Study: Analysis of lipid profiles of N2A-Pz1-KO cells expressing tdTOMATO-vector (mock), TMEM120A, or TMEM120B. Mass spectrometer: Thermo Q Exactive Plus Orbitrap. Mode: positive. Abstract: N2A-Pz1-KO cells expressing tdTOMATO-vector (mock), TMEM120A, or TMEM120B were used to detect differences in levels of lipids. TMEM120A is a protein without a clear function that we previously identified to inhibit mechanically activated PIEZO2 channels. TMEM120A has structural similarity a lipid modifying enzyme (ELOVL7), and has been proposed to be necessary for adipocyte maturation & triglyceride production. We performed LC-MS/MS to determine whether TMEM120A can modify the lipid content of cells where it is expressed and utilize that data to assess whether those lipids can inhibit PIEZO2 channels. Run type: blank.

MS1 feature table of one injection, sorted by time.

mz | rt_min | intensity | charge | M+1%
394.2432 | 13.76 | 1.5e4 | - | -
301.1770 | 13.76 | 2.0e4 | - | -
689.5471 | 13.76 | 1.7e4 | - | -
407.0091 | 13.76 | 1.5e4 | - | -
740.5195 | 13.77 | 2.2e4 | - | -
417.2460 | 13.77 | 1.6e4 | - | -
782.2829 | 13.77 | 1.5e4 | - | -
404.2355 | 13.77 | 1.5e4 | - | -
455.4090 | 13.78 | 4.9e4 | - | -
425.3984 | 13.78 | 2.0e4 | - | -
370.3312 | 13.78 | 1.6e4 | - | -
568.5659 | 13.78 | 1.4e4 | - | -
477.3910 | 13.79 | 4.5e4 | - | -
566.4775 | 13.79 | 1.6e4 | - | -
552.2134 | 13.79 | 1.6e4 | - | -
567.9144 | 13.79 | 1.5e4 | - | -
808.5818 | 13.80 | 3.7e4 | - | -
564.5708 | 13.80 | 2.1e4 | - | -
470.4200 | 13.80 | 1.8e4 | - | -
413.3772 | 13.80 | 1.7e4 | - | -
357.3359 | 13.80 | 1.4e4 | - | -
365.1050 | 13.80 | 1.4e4 | - | -
456.4123 | 13.81 | 1.6e4 | - | -
394.3004 | 13.81 | 1.6e4 | - | -
550.2170 | 13.82 | 4.9e4 | 1 | 42
526.5189 | 13.82 | 2.6e4 | - | -
475.4137 | 13.82 | 2.3e4 | - | -
324.2378 | 13.82 | 1.8e4 | - | -
618.9798 | 13.82 | 1.4e4 | - | -
363.2304 | 13.83 | 2.3e4 | - | -
383.3303 | 13.83 | 1.7e4 | - | -
1088.3212 | 13.83 | 2.9e4 | 1 | 67
810.5999 | 13.83 | 1.5e4 | - | -
490.2643 | 13.83 | 1.4e4 | - | -
760.3007 | 13.84 | 2.6e4 | - | -
774.6363 | 13.85 | 1.9e4 | - | -
366.1389 | 13.85 | 1.6e4 | - | -
590.9482 | 13.85 | 1.5e4 | - | -
439.4617 | 13.85 | 1.4e4 | - | -
792.5524 | 13.86 | 4.7e4 | 1 | 53
547.3988 | 13.86 | 4.5e4 | 1 | 33
520.4714 | 13.86 | 2.2e4 | - | -
567.9142 | 13.86 | 1.7e4 | - | -
576.4980 | 13.87 | 3.2e4 | - | -
497.3960 | 13.87 | 2.6e4 | - | -
556.4930 | 13.87 | 2.0e4 | - | -
344.3155 | 13.87 | 1.4e4 | - | -
664.4562 | 13.87 | 1.4e4 | - | -
748.5851 | 13.88 | 2.6e4 | - | -
790.5345 | 13.88 | 2.6e4 | - | -
684.3956 | 13.88 | 1.6e4 | - | -
426.4493 | 13.88 | 1.4e4 | - | -
745.5564 | 13.89 | 4.4e4 | - | -
1086.3224 | 13.89 | 3.8e4 | 1 | 84
922.2898 | 13.89 | 3.2e4 | 1 | 64
595.9449 | 13.89 | 2.9e4 | - | -
311.2940 | 13.89 | 1.7e4 | - | -
480.3957 | 13.89 | 1.7e4 | - | -
494.4927 | 13.89 | 1.6e4 | - | -
529.8877 | 13.89 | 1.4e4 | - | -
721.5928 | 13.89 | 4.7e4 | - | -
398.3736 | 13.89 | 1.8e4 | - | -
497.3597 | 13.89 | 1.4e4 | - | -
562.4825 | 13.90 | 5.4e4 | - | -
381.2168 | 13.90 | 1.9e4 | - | -
610.6239 | 13.90 | 1.9e4 | - | -
577.5015 | 13.90 | 1.6e4 | - | -
436.2398 | 13.90 | 1.4e4 | - | -
517.4248 | 13.91 | 1.9e4 | - | -
567.9132 | 13.91 | 1.7e4 | - | -
749.5881 | 13.91 | 1.5e4 | - | -
470.4199 | 13.91 | 1.4e4 | - | -
600.4675 | 13.91 | 1.4e4 | - | -
626.6461 | 13.92 | 2.4e4 | - | -
664.0206 | 13.92 | 1.4e4 | - | -
578.5865 | 13.93 | 2.8e4 | - | -
396.4195 | 13.93 | 2.3e4 | - | -
582.5927 | 13.94 | 4.0e4 | 1 | 47
584.5607 | 13.94 | 3.3e4 | - | -
365.3774 | 13.94 | 2.4e4 | - | -
600.4806 | 13.94 | 1.9e4 | - | -
441.2827 | 13.94 | 1.4e4 | - | -
444.4195 | 13.95 | 2.4e4 | - | -
563.4858 | 13.95 | 2.0e4 | - | -
794.5690 | 13.96 | 3.5e4 | - | -
764.6389 | 13.96 | 3.5e4 | - | -
324.2376 | 13.96 | 1.4e4 | - | -
560.5202 | 13.96 | 2.9e4 | - | -
774.5998 | 13.96 | 2.6e4 | - | -
650.5711 | 13.96 | 2.2e4 | - | -
427.3929 | 13.96 | 2.1e4 | - | -
344.3155 | 13.96 | 1.7e4 | - | -
393.4085 | 13.97 | 5.1e4 | - | -
544.4932 | 13.97 | 2.8e4 | - | -
409.3824 | 13.97 | 1.9e4 | - | -
567.9139 | 13.97 | 1.8e4 | - | -
422.3836 | 13.97 | 1.7e4 | - | -
410.3472 | 13.97 | 1.5e4 | - | -
722.5953 | 13.97 | 1.5e4 | - | -
584.4725 | 13.97 | 1.4e4 | - | -
848.6277 | 13.98 | 2.1e4 | - | -
515.4863 | 13.98 | 1.9e4 | - | -
500.5033 | 13.98 | 1.8e4 | - | -
744.1690 | 13.98 | 1.7e4 | - | -
404.2355 | 13.98 | 1.6e4 | - | -
511.3755 | 13.99 | 4.9e4 | - | -
611.4639 | 13.99 | 2.6e4 | - | -
360.3619 | 13.99 | 1.5e4 | - | -
712.2333 | 14.00 | 3.3e4 | - | -
497.4559 | 14.00 | 2.9e4 | - | -
508.5084 | 14.00 | 2.1e4 | - | -
592.6022 | 14.00 | 2.0e4 | - | -
568.5659 | 14.00 | 1.4e4 | - | -
737.5665 | 14.01 | 3.3e4 | - | -
754.2803 | 14.01 | 3.1e4 | 1 | 75
580.4930 | 14.01 | 3.0e4 | - | -
530.4024 | 14.01 | 2.9e4 | - | -
359.3304 | 14.01 | 2.6e4 | - | -
463.4868 | 14.01 | 1.8e4 | - | -
332.2791 | 14.01 | 1.6e4 | - | -
370.2947 | 14.01 | 1.4e4 | - | -
491.4812 | 14.02 | 2.9e4 | - | -
567.9133 | 14.02 | 2.4e4 | - | -
582.5086 | 14.02 | 2.3e4 | - | -
394.4120 | 14.02 | 1.9e4 | - | -
556.4415 | 14.02 | 1.9e4 | - | -
413.3619 | 14.02 | 1.5e4 | - | -
569.4532 | 14.02 | 5.3e4 | - | -
564.4980 | 14.02 | 4.6e4 | 1 | 47
763.6032 | 14.02 | 3.9e4 | - | -
691.6055 | 14.02 | 3.2e4 | - | -
439.4140 | 14.02 | 1.8e4 | - | -
302.1957 | 14.02 | 1.7e4 | - | -
614.4960 | 14.03 | 4.1e4 | 1 | 37
592.5293 | 14.03 | 3.1e4 | - | -
691.5108 | 14.03 | 1.9e4 | - | -
847.6243 | 14.04 | 5.3e4 | - | -
686.5555 | 14.04 | 4.6e4 | 1 | 55
705.5613 | 14.04 | 2.6e4 | - | -
634.5397 | 14.04 | 2.5e4 | - | -
748.6100 | 14.04 | 2.4e4 | - | -
998.3065 | 14.04 | 2.3e4 | - | -
504.9301 | 14.04 | 2.2e4 | - | -
519.4380 | 14.04 | 1.9e4 | - | -
350.3261 | 14.04 | 1.9e4 | - | -
614.4832 | 14.04 | 1.9e4 | - | -
759.6365 | 14.04 | 1.8e4 | - | -
425.3982 | 14.04 | 1.6e4 | - | -
483.4960 | 14.04 | 1.5e4 | - | -
618.5448 | 14.04 | 1.4e4 | - | -
1161.3414 | 14.05 | 3.8e4 | - | -
868.6028 | 14.05 | 3.3e4 | - | -
996.3084 | 14.05 | 2.2e4 | - | -
873.6397 | 14.05 | 2.0e4 | - | -
542.5501 | 14.05 | 1.9e4 | - | -
415.3927 | 14.05 | 1.7e4 | - | -
530.5138 | 14.05 | 1.7e4 | - | -
370.3309 | 14.05 | 1.5e4 | - | -
364.3415 | 14.05 | 1.5e4 | - | -
423.3076 | 14.06 | 1.8e4 | - | -
764.3478 | 14.06 | 1.7e4 | - | -
324.2739 | 14.06 | 1.4e4 | - | -
704.5579 | 14.07 | 5.0e4 | - | -
722.5261 | 14.07 | 4.9e4 | - | -
505.4951 | 14.07 | 3.6e4 | - | -
723.5106 | 14.07 | 3.5e4 | - | -
1160.3409 | 14.07 | 3.0e4 | - | -
822.6570 | 14.07 | 2.5e4 | - | -
325.3096 | 14.07 | 2.5e4 | - | -
373.3459 | 14.07 | 2.1e4 | - | -
306.2633 | 14.07 | 2.0e4 | - | -
385.3459 | 14.07 | 1.9e4 | - | -
533.4538 | 14.07 | 1.8e4 | - | -
628.4984 | 14.07 | 1.5e4 | - | -
570.4570 | 14.08 | 4.8e4 | - | -
626.2323 | 14.08 | 4.2e4 | 1 | 55
469.4247 | 14.08 | 4.0e4 | - | -
514.5189 | 14.08 | 3.4e4 | - | -
511.4716 | 14.08 | 3.3e4 | - | -
1162.3401 | 14.08 | 3.3e4 | - | -
595.9453 | 14.08 | 3.0e4 | - | -
544.5293 | 14.08 | 2.7e4 | - | -
570.5087 | 14.08 | 2.2e4 | - | -
726.5402 | 14.08 | 1.9e4 | - | -
576.5343 | 14.08 | 1.7e4 | - | -
324.2375 | 14.08 | 1.6e4 | - | -
721.5056 | 14.08 | 3.0e4 | - | -
520.5144 | 14.08 | 2.3e4 | - | -
570.5450 | 14.08 | 2.2e4 | - | -
473.3982 | 14.08 | 2.1e4 | - | -
367.1899 | 14.08 | 1.8e4 | - | -
452.4537 | 14.08 | 1.8e4 | - | -
999.3076 | 14.08 | 1.5e4 | - | -
872.6366 | 14.09 | 4.1e4 | - | -
811.6006 | 14.09 | 3.2e4 | - | -
723.5295 | 14.09 | 2.5e4 | - | -
500.5395 | 14.09 | 2.4e4 | - | -
683.4887 | 14.09 | 2.1e4 | - | -
426.2633 | 14.09 | 1.9e4 | - | -
772.6202 | 14.10 | 5.8e4 | - | -
